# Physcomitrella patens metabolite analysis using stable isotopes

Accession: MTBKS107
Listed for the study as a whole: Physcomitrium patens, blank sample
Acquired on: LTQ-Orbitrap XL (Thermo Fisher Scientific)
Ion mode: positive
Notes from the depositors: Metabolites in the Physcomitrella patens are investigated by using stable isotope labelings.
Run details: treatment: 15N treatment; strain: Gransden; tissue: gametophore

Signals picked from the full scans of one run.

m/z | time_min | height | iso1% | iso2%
383.053 | 5.45 | 1.7e5 | - | -
217.063 | 5.45 | 1.3e5 | - | -
234.980 | 5.45 | 1.2e5 | - | -
421.009 | 5.45 | 1.2e5 | - | -
380.062 | 5.45 | 1.0e5 | - | -
382.056 | 5.45 | 9.5e4 | - | -
504.971 | 5.45 | 7.8e4 | - | -
420.012 | 5.45 | 7.8e4 | - | -
710.849 | 5.45 | 7.3e4 | - | -
672.893 | 5.45 | 6.9e4 | - | -
709.853 | 5.45 | 6.7e4 | - | -
418.018 | 5.45 | 6.4e4 | - | -
503.973 | 5.45 | 5.9e4 | - | -
178.110 | 5.45 | 5.8e4 | - | -
381.059 | 5.45 | 4.8e4 | - | -
501.980 | 5.45 | 4.8e4 | - | -
532.703 | 5.45 | 4.4e4 | - | -
856.585 | 5.45 | 4.1e4 | - | -
784.587 | 5.45 | 3.1e4 | - | -
345.097 | 5.48 | 1.7e5 | - | -
344.100 | 5.48 | 1.4e5 | - | -
342.106 | 5.48 | 1.1e5 | - | -
141.959 | 5.52 | 2.0e5 | - | -
304.150 | 5.52 | 1.9e5 | - | -
200.118 | 5.52 | 1.6e5 | - | -
305.147 | 5.52 | 1.0e5 | - | -
299.006 | 5.52 | 8.3e4 | - | -
410.986 | 5.52 | 8.1e4 | - | -
199.121 | 5.52 | 6.8e4 | - | -
158.003 | 5.52 | 6.6e4 | - | -
336.962 | 5.52 | 4.0e4 | - | -
286.140 | 5.52 | 3.6e4 | - | -
182.985 | 5.56 | 2.1e5 | - | -
239.089 | 5.56 | 1.1e5 | - | -
186.956 | 5.56 | 1.0e5 | - | -
373.030 | 5.56 | 7.9e4 | - | -
242.056 | 5.56 | 6.2e4 | - | -
158.961 | 5.56 | 5.6e4 | - | -
162.072 | 5.56 | 4.0e4 | - | -
335.074 | 5.56 | 3.9e4 | - | -
174.886 | 5.56 | 2.9e4 | - | -
201.993 | 5.56 | 2.9e4 | - | -
265.102 | 5.59 | 1.9e5 | - | -
298.993 | 5.59 | 1.5e5 | - | -
174.896 | 5.59 | 1.3e5 | - | -
323.136 | 5.59 | 1.3e5 | - | -
261.050 | 5.59 | 1.2e5 | - | -
143.023 | 5.59 | 9.8e4 | - | -
265.093 | 5.59 | 5.4e4 | - | -
337.066 | 5.59 | 4.3e4 | - | -
367.076 | 5.61 | 1.5e5 | - | -
123.079 | 5.61 | 7.1e4 | - | -
427.165 | 5.61 | 5.7e4 | - | -
272.873 | 5.61 | 4.7e4 | - | -
258.943 | 5.61 | 4.7e4 | - | -
145.003 | 5.61 | 4.6e4 | - | -
159.025 | 5.61 | 4.3e4 | - | -
406.921 | 5.61 | 2.9e4 | - | -
405.127 | 5.61 | 2.8e4 | - | -
578.032 | 5.61 | 2.6e4 | - | -
395.085 | 5.64 | 2.0e5 | - | -
241.094 | 5.64 | 1.7e5 | - | -
465.056 | 5.64 | 1.6e5 | - | -
265.098 | 5.64 | 1.5e5 | - | -
535.025 | 5.64 | 1.3e5 | - | -
563.033 | 5.64 | 1.3e5 | - | -
133.558 | 5.64 | 1.2e5 | - | -
384.928 | 5.64 | 1.1e5 | - | -
482.905 | 5.64 | 9.3e4 | - | -
106.050 | 5.64 | 8.4e4 | - | -
239.935 | 5.64 | 8.1e4 | - | -
461.056 | 5.64 | 7.5e4 | - | -
213.087 | 5.64 | 7.4e4 | - | -
265.091 | 5.64 | 7.1e4 | - | -
265.128 | 5.64 | 7.0e4 | - | -
356.920 | 5.64 | 7.0e4 | - | -
287.110 | 5.64 | 6.9e4 | - | -
265.131 | 5.64 | 6.9e4 | - | -
507.017 | 5.64 | 6.7e4 | - | -
193.930 | 5.64 | 6.2e4 | - | -
463.143 | 5.64 | 5.9e4 | - | -
332.967 | 5.64 | 5.7e4 | - | -
454.897 | 5.64 | 5.4e4 | - | -
219.027 | 5.64 | 5.4e4 | - | -
449.163 | 5.64 | 5.2e4 | - | -
265.144 | 5.64 | 5.1e4 | - | -
503.012 | 5.64 | 4.6e4 | - | -
491.150 | 5.64 | 4.6e4 | - | -
595.110 | 5.64 | 4.0e4 | - | -
265.077 | 5.64 | 4.0e4 | - | -
135.050 | 5.64 | 4.0e4 | - | -
429.936 | 5.64 | 4.0e4 | 38 | -
286.951 | 5.64 | 3.8e4 | - | -
481.897 | 5.64 | 3.5e4 | - | -
578.172 | 5.64 | 3.3e4 | - | -
299.117 | 5.64 | 3.3e4 | - | -
557.138 | 5.64 | 3.2e4 | - | -
497.127 | 5.64 | 2.9e4 | - | -
453.889 | 5.64 | 2.7e4 | - | -
504.897 | 5.64 | 2.6e4 | - | -
291.907 | 5.67 | 1.7e5 | - | -
559.043 | 5.67 | 1.4e5 | - | -
437.048 | 5.67 | 1.3e5 | - | -
633.002 | 5.67 | 1.1e5 | - | -
657.020 | 5.67 | 1.1e5 | - | -
466.942 | 5.67 | 1.1e5 | - | -
205.024 | 5.67 | 1.0e5 | - | -
348.857 | 5.67 | 1.0e5 | - | -
564.918 | 5.67 | 8.7e4 | - | -
233.032 | 5.67 | 8.7e4 | - | -
681.151 | 5.67 | 6.7e4 | - | -
791.068 | 5.67 | 6.5e4 | - | -
438.934 | 5.67 | 6.4e4 | - | -
368.965 | 5.67 | 6.1e4 | - | -
340.957 | 5.67 | 5.7e4 | - | -
428.986 | 5.67 | 5.2e4 | - | -
536.911 | 5.67 | 5.2e4 | - | -
477.171 | 5.67 | 5.1e4 | - | -
600.989 | 5.67 | 5.0e4 | - | -
331.009 | 5.67 | 5.0e4 | - | -
604.994 | 5.67 | 4.7e4 | - | -
238.928 | 5.67 | 4.6e4 | - | -
339.071 | 5.67 | 4.4e4 | - | -
400.978 | 5.67 | 4.3e4 | - | -
579.874 | 5.67 | 4.0e4 | - | -
368.953 | 5.67 | 3.9e4 | - | -
527.913 | 5.67 | 3.8e4 | - | -
580.882 | 5.67 | 3.7e4 | - | -
694.976 | 5.67 | 3.6e4 | - | -
416.873 | 5.67 | 3.5e4 | - | -
389.884 | 5.67 | 3.3e4 | - | -
792.953 | 5.67 | 2.9e4 | - | -
578.230 | 5.67 | 2.9e4 | - | -
332.933 | 5.67 | 2.8e4 | - | -
331.959 | 5.67 | 2.6e4 | - | -
381.080 | 5.67 | 2.5e4 | - | -
191.058 | 5.67 | 2.5e4 | - | -
279.048 | 5.70 | 2.1e5 | - | -
294.938 | 5.70 | 1.3e5 | - | -
392.915 | 5.70 | 9.6e4 | - | -
425.109 | 5.70 | 8.8e4 | - | -
453.117 | 5.70 | 8.4e4 | - | -
261.037 | 5.70 | 7.5e4 | - | -
446.834 | 5.70 | 6.4e4 | - | -
357.025 | 5.70 | 6.4e4 | - | -
455.080 | 5.70 | 5.5e4 | - | -
445.826 | 5.70 | 5.0e4 | - | -
430.871 | 5.70 | 4.9e4 | - | -
289.108 | 5.70 | 4.2e4 | - | -
234.917 | 5.70 | 4.1e4 | - | -
370.850 | 5.70 | 3.9e4 | - | -
243.026 | 5.70 | 3.8e4 | - | -
332.894 | 5.70 | 3.6e4 | - | -
441.101 | 5.70 | 3.5e4 | - | -
468.827 | 5.70 | 3.2e4 | - | -
490.892 | 5.70 | 3.0e4 | - | -
409.942 | 5.70 | 3.0e4 | - | -
136.940 | 5.70 | 2.8e4 | - | -
181.071 | 5.70 | 2.7e4 | - | -
417.046 | 5.73 | 1.8e5 | - | -
319.069 | 5.73 | 1.2e5 | - | -
336.096 | 5.73 | 9.2e4 | - | -
134.045 | 5.73 | 7.1e4 | - | -
233.019 | 5.73 | 5.7e4 | - | -
119.107 | 5.73 | 3.8e4 | - | -
172.998 | 5.73 | 3.5e4 | - | -
466.929 | 5.73 | 3.4e4 | - | -
564.905 | 5.73 | 3.1e4 | - | -
269.089 | 5.73 | 2.7e4 | - | -
395.072 | 5.73 | 2.6e4 | - | -
117.031 | 5.76 | 8.7e4 | - | -
480.957 | 5.76 | 6.7e4 | - | -
453.104 | 5.76 | 5.2e4 | - | -
467.133 | 5.76 | 4.3e4 | - | -
578.934 | 5.76 | 3.7e4 | - | -
149.075 | 5.76 | 3.7e4 | - | -
409.100 | 5.76 | 3.0e4 | - | -
247.058 | 5.79 | 1.4e5 | 7 | -
493.088 | 5.79 | 1.4e5 | - | -
395.171 | 5.79 | 1.2e5 | 20 | -
382.980 | 5.79 | 8.8e4 | - | -
531.044 | 5.79 | 8.7e4 | - | -
296.137 | 5.79 | 8.0e4 | - | -
398.944 | 5.79 | 7.2e4 | - | -
395.121 | 5.79 | 7.0e4 | - | -
433.067 | 5.79 | 6.3e4 | - | -
395.111 | 5.79 | 5.9e4 | - | -
629.020 | 5.79 | 4.7e4 | - | -
283.105 | 5.79 | 4.7e4 | - | -
591.065 | 5.79 | 4.6e4 | - | -
300.967 | 5.79 | 4.4e4 | - | -
496.921 | 5.79 | 3.6e4 | - | -
726.998 | 5.79 | 3.3e4 | - | -
285.003 | 5.79 | 3.2e4 | - | -
689.042 | 5.79 | 3.2e4 | - | -
189.025 | 5.79 | 2.6e4 | - | -
120.065 | 5.82 | 1.3e5 | - | -
504.151 | 5.82 | 7.4e4 | - | -
149.066 | 5.82 | 4.2e4 | - | -
198.089 | 5.82 | 3.6e4 | - | -
394.174 | 5.82 | 3.5e4 | - | -
149.079 | 5.82 | 2.7e4 | - | -
229.907 | 5.85 | 6.2e4 | - | -
296.066 | 5.85 | 5.5e4 | - | -
172.956 | 5.85 | 5.3e4 | - | -
297.063 | 5.85 | 5.0e4 | - | -
394.043 | 5.85 | 5.0e4 | - | -
492.020 | 5.85 | 4.6e4 | - | -
395.040 | 5.85 | 4.5e4 | - | -
367.113 | 5.85 | 3.8e4 | - | -
269.126 | 5.85 | 3.6e4 | - | -
493.017 | 5.85 | 3.5e4 | - | -
177.087 | 5.85 | 3.5e4 | - | -
253.092 | 5.85 | 3.4e4 | - | -
355.066 | 5.85 | 3.2e4 | - | -
381.092 | 5.85 | 3.1e4 | - | -
159.018 | 5.85 | 2.7e4 | - | -
354.972 | 5.85 | 2.7e4 | - | -
452.949 | 5.85 | 2.6e4 | - | -
122.066 | 5.88 | 1.0e5 | - | -
240.043 | 5.88 | 7.5e4 | - | -
283.116 | 5.88 | 7.2e4 | - | -
239.046 | 5.88 | 6.7e4 | - | -
253.105 | 5.88 | 6.2e4 | - | -
370.936 | 5.88 | 6.2e4 | - | -
282.118 | 5.88 | 4.6e4 | - | -
179.081 | 5.88 | 4.2e4 | - | -
219.039 | 5.88 | 4.1e4 | - | -
273.063 | 5.88 | 4.0e4 | - | -
234.957 | 5.91 | 6.8e4 | - | -
193.930 | 5.91 | 5.8e4 | - | -
330.957 | 5.91 | 3.5e4 | - | -
102.055 | 5.91 | 3.0e4 | - | -
374.129 | 5.91 | 3.0e4 | - | -
289.930 | 5.91 | 2.9e4 | - | -
493.062 | 5.94 | 1.0e5 | - | -
507.169 | 5.94 | 8.4e4 | - | -
398.931 | 5.94 | 7.2e4 | - | -
300.954 | 5.94 | 7.2e4 | - | -
239.936 | 5.94 | 6.7e4 | - | -
395.085 | 5.94 | 6.5e4 | - | -
187.013 | 5.94 | 6.1e4 | - | -
296.111 | 5.94 | 5.7e4 | - | -
505.151 | 5.94 | 5.7e4 | - | -
449.004 | 5.94 | 4.7e4 | - | -
505.130 | 5.94 | 3.8e4 | - | -
135.078 | 5.94 | 3.4e4 | - | -
409.087 | 5.94 | 2.9e4 | - | -
193.060 | 5.94 | 2.6e4 | - | -
511.122 | 5.97 | 9.8e4 | - | -
609.099 | 5.97 | 9.3e4 | 25 | -
565.041 | 5.97 | 8.5e4 | - | -
297.121 | 5.97 | 8.0e4 | - | -
413.158 | 5.97 | 7.2e4 | - | -
130.050 | 5.97 | 6.8e4 | - | -
757.149 | 5.97 | 6.2e4 | - | -
318.098 | 5.97 | 4.4e4 | - | -
351.027 | 5.97 | 3.9e4 | - | -
106.071 | 5.97 | 3.7e4 | - | -
707.076 | 5.97 | 3.4e4 | - | -
855.126 | 5.97 | 3.0e4 | - | -
663.019 | 5.97 | 2.6e4 | - | -
712.083 | 5.97 | 2.6e4 | - | -
412.161 | 5.97 | 2.6e4 | - | -
793.269 | 5.99 | 2.0e5 | 30 | -
265.085 | 5.99 | 1.7e5 | 10 | -
149.053 | 5.99 | 1.4e5 | 10 | -
526.191 | 5.99 | 8.3e4 | - | -
792.272 | 5.99 | 8.1e4 | - | -
681.078 | 5.99 | 7.6e4 | 20 | -
412.148 | 5.99 | 7.3e4 | - | -
491.174 | 5.99 | 6.3e4 | 24 | -
679.196 | 5.99 | 6.2e4 | - | -
467.064 | 5.99 | 6.1e4 | - | -
149.063 | 5.99 | 6.0e4 | - | -
247.071 | 5.99 | 5.8e4 | - | -
873.186 | 5.99 | 5.4e4 | - | -
563.159 | 5.99 | 4.9e4 | - | -
363.071 | 5.99 | 4.9e4 | - | -
265.121 | 5.99 | 4.6e4 | - | -
725.136 | 5.99 | 4.6e4 | - | -
265.066 | 5.99 | 4.5e4 | - | -
655.181 | 5.99 | 4.3e4 | - | -
265.126 | 5.99 | 4.2e4 | - | -
623.206 | 5.99 | 4.2e4 | - | -
265.063 | 5.99 | 4.1e4 | - | -
989.224 | 5.99 | 4.1e4 | - | -
265.069 | 5.99 | 3.9e4 | - | -
365.019 | 5.99 | 3.5e4 | - | -
265.124 | 5.99 | 3.4e4 | - | -
596.047 | 5.99 | 3.3e4 | - | -
104.071 | 5.99 | 3.2e4 | - | -
564.034 | 5.99 | 3.1e4 | - | -
265.059 | 5.99 | 2.7e4 | - | -
578.172 | 5.99 | 2.7e4 | - | -
265.037 | 5.99 | 2.7e4 | - | -
319.014 | 5.99 | 2.7e4 | - | -
265.052 | 5.99 | 2.6e4 | - | -
188.649 | 5.99 | 2.6e4 | - | -
141.959 | 6.02 | 1.5e5 | - | -
527.188 | 6.02 | 1.3e5 | - | -
626.162 | 6.02 | 1.1e5 | - | -
891.247 | 6.02 | 1.1e5 | 38 | -
416.991 | 6.02 | 8.5e4 | - | -
607.211 | 6.02 | 5.4e4 | - | -
890.250 | 6.02 | 5.3e4 | - | -
415.983 | 6.02 | 4.7e4 | - | -
179.094 | 6.02 | 4.4e4 | - | -
364.011 | 6.02 | 4.0e4 | - | -
223.107 | 6.02 | 4.0e4 | - | -
583.101 | 6.02 | 3.7e4 | - | -
680.072 | 6.02 | 3.6e4 | - | -
302.053 | 6.02 | 3.0e4 | - | -
778.047 | 6.02 | 3.0e4 | 65 | -
408.001 | 6.02 | 2.7e4 | - | -
578.023 | 6.02 | 2.7e4 | - | -
498.070 | 6.02 | 2.6e4 | - | -
182.985 | 6.05 | 1.5e5 | - | -
265.083 | 6.05 | 8.8e4 | - | -
186.956 | 6.05 | 7.8e4 | - | -
297.131 | 6.05 | 7.2e4 | - | -
265.080 | 6.05 | 6.8e4 | - | -
477.158 | 6.05 | 6.2e4 | 20 | -
593.195 | 6.05 | 5.6e4 | - | -
514.968 | 6.05 | 5.4e4 | - | -
265.115 | 6.05 | 5.3e4 | - | -
158.961 | 6.05 | 5.1e4 | - | -
265.075 | 6.05 | 5.1e4 | - | -
262.001 | 6.05 | 4.8e4 | - | -
167.050 | 6.05 | 4.6e4 | - | -
329.121 | 6.05 | 4.0e4 | - | -
265.073 | 6.05 | 3.5e4 | - | -
425.104 | 6.05 | 2.5e4 | - | -
232.980 | 6.07 | 2.0e5 | - | -
434.187 | 6.07 | 7.0e4 | - | -
332.967 | 6.07 | 6.7e4 | - | -
280.995 | 6.07 | 5.6e4 | - | -
281.082 | 6.07 | 5.4e4 | - | -
266.980 | 6.07 | 4.5e4 | - | -
279.988 | 6.07 | 4.4e4 | - | -
296.134 | 6.07 | 3.9e4 | - | -
376.145 | 6.07 | 3.9e4 | - | -
217.073 | 6.07 | 3.2e4 | - | -
331.959 | 6.07 | 2.7e4 | - | -
251.079 | 6.07 | 2.7e4 | - | -
198.097 | 6.10 | 1.4e5 | - | -
346.134 | 6.10 | 1.1e5 | - | -
261.037 | 6.10 | 9.8e4 | - | -
769.264 | 6.10 | 6.2e4 | 29 | -
180.087 | 6.10 | 5.8e4 | - | -
653.227 | 6.10 | 5.5e4 | - | -
205.082 | 6.10 | 5.2e4 | - | -
417.160 | 6.10 | 5.1e4 | - | -
279.048 | 6.10 | 4.9e4 | - | -
219.027 | 6.10 | 4.8e4 | - | -
236.090 | 6.10 | 4.8e4 | - | -
256.103 | 6.10 | 4.7e4 | - | -
603.153 | 6.10 | 4.6e4 | - | -
200.972 | 6.10 | 4.5e4 | - | -
223.081 | 6.10 | 3.9e4 | - | -
119.083 | 6.13 | 1.2e5 | - | -
137.034 | 6.13 | 9.4e4 | - | -
432.135 | 6.13 | 7.0e4 | - | -
118.086 | 6.13 | 5.9e4 | - | -
543.132 | 6.13 | 4.9e4 | - | -
145.050 | 6.13 | 3.5e4 | - | -
127.039 | 6.13 | 3.0e4 | - | -
149.045 | 6.13 | 2.5e4 | - | -
119.024 | 6.16 | 2.1e5 | - | -
445.137 | 6.16 | 1.5e5 | 13 | -
204.087 | 6.16 | 8.9e4 | - | -
328.103 | 6.16 | 6.6e4 | - | -
444.140 | 6.16 | 4.7e4 | - | -
311.110 | 6.16 | 4.3e4 | - | -
417.129 | 6.16 | 3.5e4 | - | -
415.033 | 6.16 | 3.1e4 | - | -
594.154 | 6.16 | 3.1e4 | - | -
595.151 | 6.19 | 1.3e5 | 16 | -
181.045 | 6.19 | 1.1e5 | - | -
215.018 | 6.19 | 7.2e4 | - | -
181.041 | 6.19 | 5.1e4 | - | -
399.049 | 6.19 | 3.8e4 | - | -
539.161 | 6.19 | 3.1e4 | - | -
717.190 | 6.22 | 1.7e5 | - | -
415.012 | 6.22 | 1.7e5 | - | -
539.142 | 6.22 | 1.5e5 | - | -
358.102 | 6.22 | 1.5e5 | - | -
178.059 | 6.22 | 1.4e5 | - | -
775.097 | 6.22 | 1.3e5 | 33 | -
774.101 | 6.22 | 1.3e5 | - | -
719.184 | 6.22 | 1.2e5 | - | -
218.009 | 6.22 | 1.1e5 | - | -
595.055 | 6.22 | 1.1e5 | 10 | -
716.193 | 6.22 | 1.1e5 | - | -
536.150 | 6.22 | 1.1e5 | - | -
226.108 | 6.22 | 1.1e5 | - | -
353.117 | 6.22 | 1.0e5 | - | -
639.112 | 6.22 | 8.7e4 | - | -
773.092 | 6.22 | 8.6e4 | - | -
594.057 | 6.22 | 8.3e4 | - | -
